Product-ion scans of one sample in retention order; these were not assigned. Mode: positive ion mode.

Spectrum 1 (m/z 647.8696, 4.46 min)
dominant [> 30 %] at m/z 177.117	201.113	215.127	645.330.
intermediate [5–30 %] at m/z 89.058	157.086	171.112	184.070	189.116	197.118	207.067	213.151	227.126	271.158	299.168	335.174	473.240	628.375	630.346	637.835	644.304	645.890.

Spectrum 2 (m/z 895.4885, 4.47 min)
dominant [> 30 %] at m/z 895.492.
intermediate [5–30 %] at m/z 891.545	893.510.
minor [≤ 5 %] at m/z 133.088	141.103	215.123	216.133	260.152	294.111	303.177	351.137	431.226	463.275	493.286	537.182	770.711	821.638	875.553	891.409	891.492	892.551	893.425.

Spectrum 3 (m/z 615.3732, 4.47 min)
dominant [> 30 %] at m/z 613.324	615.372.
intermediate [5–30 %] at m/z 145.100	161.095	181.107	183.101	215.133	216.129	227.129	245.935	459.253	515.276	590.333	595.348	599.300	612.324	612.831	613.409.
minor [≤ 5 %] at m/z 183.031	305.126	415.230	581.306.

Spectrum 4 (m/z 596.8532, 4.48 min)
dominant [> 30 %] at m/z 133.084	187.133	215.129	579.337	595.340.
intermediate [5–30 %] at m/z 99.044	107.084	134.088	177.116	199.134	221.135	227.129	239.140	322.190	335.263	379.206	419.247	441.222	593.332	594.325	595.259	596.852.

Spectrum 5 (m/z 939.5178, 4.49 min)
dominant [> 30 %] at m/z 939.518.
intermediate [5–30 %] at m/z 935.569.
minor [≤ 5 %] at m/z 167.071	177.093	215.132	245.137	249.052	259.156	293.144	436.270	437.231	490.196	507.427	519.284	637.201	751.388	885.326	895.473	935.486	936.501	936.564	937.518.

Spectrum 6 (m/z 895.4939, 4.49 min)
dominant [> 30 %] at m/z 895.484.
intermediate [5–30 %] at m/z 215.122	216.131	497.201	891.539	892.555.
minor [≤ 5 %] at m/z 176.091	195.137	249.024	345.132	447.287	451.223	472.248	481.235	500.310	535.302	573.337	579.286	602.286	699.291	892.397	893.534.

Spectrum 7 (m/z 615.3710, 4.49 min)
dominant [> 30 %] at m/z 613.331	615.374.
intermediate [5–30 %] at m/z 123.076	133.084	135.079	159.118	215.125	216.128	227.133	264.170	297.150	309.215	459.255	530.802	571.296	580.334	599.338	601.347	612.314	612.384	612.866	613.258.

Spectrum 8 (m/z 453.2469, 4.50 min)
dominant [> 30 %] at m/z 453.248.
intermediate [5–30 %] at m/z 133.086	276.170	451.263.
minor [≤ 5 %] at m/z 125.095	155.097	163.111	169.120	206.051	207.132	209.115	245.070	245.155	265.139	282.303	327.812	391.229	419.310	437.290	439.232	450.244	451.204.

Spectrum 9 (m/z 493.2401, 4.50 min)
dominant [> 30 %] at m/z 493.239.
intermediate [5–30 %] at m/z 125.100	171.105	184.135	198.123	199.139	211.171	220.067	227.058	249.108	305.139	359.173	397.139	398.228	417.760	433.260	437.177	448.245	473.280	490.276	491.208	491.286.

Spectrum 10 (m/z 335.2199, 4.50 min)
dominant [> 30 %] at m/z 99.043	107.082	120.081	137.057	145.031	163.019	172.027	175.101	220.165	231.006	241.197	251.010	271.202	284.145	289.227	290.099	297.246	299.202	304.115	316.201	317.077	333.173.

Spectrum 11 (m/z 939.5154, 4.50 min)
dominant [> 30 %] at m/z 939.520.
intermediate [5–30 %] at m/z 215.128	216.138	935.552	937.540.
minor [≤ 5 %] at m/z 139.107	199.097	205.115	213.129	294.151	349.190	391.123	400.690	509.205	573.307	575.336	600.385	701.210	827.884	920.542	936.563	937.444.

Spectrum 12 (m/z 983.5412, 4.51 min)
dominant [> 30 %] at m/z 983.547.
intermediate [5–30 %] at m/z 215.128	259.154	979.596.
minor [≤ 5 %] at m/z 167.075	183.008	191.155	216.135	391.226	395.280	436.180	493.270	563.356	652.226	732.216	740.385	979.531	980.532	980.595	980.939	981.536	981.611.
